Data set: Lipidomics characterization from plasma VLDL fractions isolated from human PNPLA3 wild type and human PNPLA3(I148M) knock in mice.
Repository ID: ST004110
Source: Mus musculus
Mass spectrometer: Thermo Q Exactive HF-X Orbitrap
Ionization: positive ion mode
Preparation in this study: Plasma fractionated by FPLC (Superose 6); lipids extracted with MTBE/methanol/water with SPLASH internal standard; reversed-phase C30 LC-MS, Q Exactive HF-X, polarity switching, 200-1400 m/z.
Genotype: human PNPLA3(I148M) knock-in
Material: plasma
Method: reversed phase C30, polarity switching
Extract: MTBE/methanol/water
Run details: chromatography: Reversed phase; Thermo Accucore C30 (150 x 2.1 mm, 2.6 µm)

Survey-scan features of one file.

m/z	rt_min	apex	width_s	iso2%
279.1576	17.94	1.5e5	38	-
513.4199	17.96	1.7e5	80	-
749.5494	17.96	1.7e5	5	-
747.5240	17.96	1.6e5	20	-
670.6099	17.97	5.2e5	5	-
630.6194	17.97	4.0e5	5	-
323.1826	17.97	1.7e5	83	-
761.6734	17.97	1.6e5	8	-
274.2014	17.97	1.5e5	18	-
534.5444	17.99	2.1e5	149	-
252.1811	17.99	1.8e5	284	-
503.4939	17.99	1.8e5	158	-
760.6228	18.05	1.7e5	6	-
719.6475	18.12	3.6e5	12	-
714.6884	18.13	2.5e5	6	-
644.5956	18.15	4.3e5	6	-
604.6034	18.15	3.1e5	5	-
605.6002	18.16	3.4e5	136	-
293.2087	18.16	1.5e5	36	-
740.5786	18.18	1.5e5	23	-
457.2774	18.19	2.2e5	322	-
740.7010	18.24	1.5e5	10	-
246.1204	18.24	1.4e5	61	-
343.2458	18.26	1.5e5	31	-
218.1081	18.28	1.5e5	26	-
341.2663	18.31	3.7e5	389	-
414.2699	18.31	1.6e5	97	-
353.1933	18.31	1.5e5	24	-
496.3850	18.31	1.4e5	37	-
761.6734	18.32	1.7e5	5	-
759.6737	18.32	1.5e5	19	-
812.6990	18.34	4.7e5	5	-
240.1706	18.34	1.5e5	40	-
814.7141	18.34	1.5e5	6	-
212.1758	18.34	1.5e5	24	-
837.6826	18.35	2.7e5	10	-
254.1610	18.37	1.7e5	226	-
542.4270	18.38	1.7e5	57	-
227.2118	18.38	1.6e5	55	-
302.2337	18.38	1.5e5	18	-
251.2231	18.40	1.6e5	8	-
536.5232	18.41	1.6e5	79	-
243.0195	18.41	1.6e5	54	-
381.3405	18.43	1.4e5	15	-
1052.9481	18.44	3.0e5	6	-
1055.9452	18.46	6.6e5	8	28
1026.9308	18.46	3.3e5	8	-
1011.9176	18.46	2.5e5	7	-
665.5998	18.46	1.8e5	90	-
251.1254	18.47	1.4e5	16	-
592.5673	18.53	1.6e5	20	-
1128.3177	18.56	7.5e5	5	-
279.1574	18.56	1.4e5	18	-
430.3644	18.59	1.6e5	50	-
862.6934	18.60	1.7e5	9	-
333.2399	18.60	1.4e5	57	-
230.1239	18.62	4.1e5	360	-
686.4399	18.62	2.0e5	331	-
531.5254	18.62	1.6e5	25	-
636.6299	18.63	4.8e5	6	-
295.2243	18.63	1.6e5	11	-
413.3240	18.63	1.4e5	11	-
265.1324	18.65	1.5e5	10	-
912.7090	18.66	1.5e5	5	-
320.2559	18.68	1.8e5	62	-
988.7405	18.68	1.6e5	4	-
329.1935	18.69	2.2e5	336	-
280.1761	18.69	1.8e5	173	-
297.2035	18.69	1.4e5	18	-
255.1450	18.70	1.5e5	101	-
223.0701	18.70	1.4e5	7	-
766.7175	18.72	1.5e5	22	-
415.3034	18.73	3.1e5	243	-
372.2804	18.75	1.8e5	136	-
248.1869	18.76	1.5e5	33	-
338.1080	18.78	1.4e5	45	-
647.5595	18.79	1.9e5	7	-
281.2336	18.79	1.5e5	40	-
215.1255	18.81	7.9e5	374	-
717.6144	18.81	1.9e5	100	-
646.5933	18.81	1.4e5	4	-
384.3474	18.82	1.6e5	175	-
229.1048	18.82	1.6e5	115	-
432.2808	18.85	2.0e5	120	-
399.3084	18.87	4.6e5	218	-
266.1477	18.87	1.5e5	39	-
264.1812	18.87	1.4e5	27	-
291.2539	18.87	1.4e5	37	-
888.7091	18.88	2.7e5	6	-
606.6024	18.88	2.0e5	92	-
219.0860	18.88	1.6e5	107	-
267.1569	18.89	1.9e5	55	-
964.7419	18.91	2.9e5	6	-
688.5211	18.91	1.7e5	14	-
354.2852	18.91	1.4e5	23	-
1014.7559	18.92	4.5e5	5	-
277.2021	18.92	1.6e5	18	-
760.8641	18.94	1.9e5	4	-
294.9390	18.94	1.8e5	103	-
838.6927	18.95	1.9e5	5	-
